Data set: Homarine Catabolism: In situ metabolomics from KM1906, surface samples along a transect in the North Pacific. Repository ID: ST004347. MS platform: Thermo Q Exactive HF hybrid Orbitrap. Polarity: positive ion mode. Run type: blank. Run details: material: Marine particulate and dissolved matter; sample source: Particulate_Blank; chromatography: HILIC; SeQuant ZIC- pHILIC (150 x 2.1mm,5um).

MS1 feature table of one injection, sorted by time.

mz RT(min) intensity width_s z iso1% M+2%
183.994 19.16 2.8e4 9 - - -
213.973 19.17 4.0e4 36 - - -
180.073 19.17 3.3e4 5 - - -
236.953 19.17 2.8e4 11 - - -
126.067 19.17 2.7e4 7 - - -
343.154 19.19 4.2e4 5 - - -
208.967 19.19 3.7e4 20 - - -
85.052 19.19 3.7e4 18 - - -
74.033 19.19 2.9e4 14 - - -
271.275 19.20 3.5e4 5 - - -
99.971 19.20 3.5e4 24 - - -
141.014 19.20 3.3e4 10 - - -
118.986 19.20 3.2e4 19 - - -
199.180 19.20 2.7e4 15 - - -
215.089 19.22 5.5e4 10 - - -
127.073 19.22 4.8e4 54 - - -
117.989 19.22 2.7e4 8 - - -
140.017 19.22 2.5e4 12 - - -
94.544 19.23 7.1e4 10 - - -
470.939 19.23 3.4e4 8 - - -
239.964 19.23 3.4e4 11 - - -
260.009 19.23 3.2e4 9 - - -
169.122 19.23 2.6e4 15 - - -
161.041 19.25 3.5e4 21 - - -
115.956 19.25 3.1e4 13 - - -
290.269 19.25 2.9e4 26 - - -
503.913 19.26 4.3e4 11 - - -
543.942 19.26 3.6e4 13 - - -
98.990 19.26 3.3e4 17 - - -
151.097 19.26 3.0e4 9 - - -
523.896 19.28 4.5e4 8 - - -
247.961 19.28 4.4e4 55 - - -
136.997 19.28 4.3e4 31 - - -
91.030 19.28 4.1e4 14 - - -
201.001 19.28 3.0e4 5 - - -
144.139 19.28 2.9e4 6 - - -
201.021 19.28 2.8e4 5 - - -
178.083 19.28 2.8e4 15 - - -
183.034 19.29 4.0e4 14 - - -
127.017 19.29 3.9e4 24 - - -
136.000 19.31 4.1e4 17 - - -
242.000 19.31 3.9e4 15 - - -
229.016 19.31 3.2e4 7 - - -
243.032 19.31 2.4e4 5 - - -
227.508 19.32 4.9e4 25 - - -
354.978 19.32 3.0e4 9 - - -
305.962 19.32 2.6e4 7 - - -
297.049 19.34 3.2e4 14 - - -
74.061 19.37 7.8e4 35 - - -
71.030 19.37 3.3e4 23 - - -
102.029 19.38 3.1e4 17 - - -
167.107 19.38 3.0e4 22 - - -
199.170 19.38 3.0e4 14 - - -
261.006 19.40 3.9e4 40 - - -
121.966 19.40 3.2e4 19 - - -
161.013 19.40 3.0e4 24 - - -
191.164 19.40 2.9e4 7 - - -
177.026 19.41 4.6e4 25 - - -
115.558 19.41 4.0e4 9 - - -
153.033 19.41 3.6e4 17 - - -
171.138 19.41 3.0e4 6 - - -
123.117 19.41 2.9e4 6 - - -
241.025 19.41 2.8e4 7 - - -
251.985 19.41 2.7e4 6 - - -
140.067 19.43 5.0e4 144 - - -
167.062 19.43 3.4e4 18 - - -
392.288 19.43 2.9e4 7 - - -
310.988 19.44 2.4e4 6 - - -
336.123 19.46 4.7e4 34 - - -
202.040 19.46 3.3e4 29 - - -
134.964 19.46 2.7e4 10 - - -
159.975 19.46 2.7e4 15 - - -
99.067 19.47 3.7e4 55 - - -
122.097 19.47 2.4e4 10 - - -
97.040 19.49 6.7e4 12 - - -
99.056 19.49 5.6e4 14 - - -
217.006 19.49 5.1e4 87 - - -
142.048 19.49 5.0e4 7 - - -
109.102 19.49 4.4e4 41 - - -
175.990 19.49 4.1e4 61 - - -
131.118 19.49 3.8e4 22 - - -
199.181 19.49 3.3e4 9 - - -
312.016 19.49 3.0e4 21 - - -
179.054 19.49 2.9e4 14 - - -
62.983 19.49 2.4e4 10 - - -
225.038 19.49 2.4e4 9 - - -
89.072 19.50 4.7e4 91 - - -
96.056 19.50 4.3e4 14 - - -
271.275 19.50 3.7e4 31 - - -
85.077 19.50 3.7e4 22 - - -
648.887 19.50 3.6e4 35 - - -
324.077 19.52 5.9e4 27 - - -
159.022 19.52 3.4e4 7 - - -
138.066 19.52 2.6e4 6 - - -
111.067 19.52 2.4e4 13 - - -
110.072 19.53 5.9e4 38 - - -
122.072 19.53 4.8e4 20 - - -
140.017 19.53 3.5e4 16 - - -
354.978 19.53 3.3e4 31 - - -
190.050 19.55 4.5e4 18 - - -
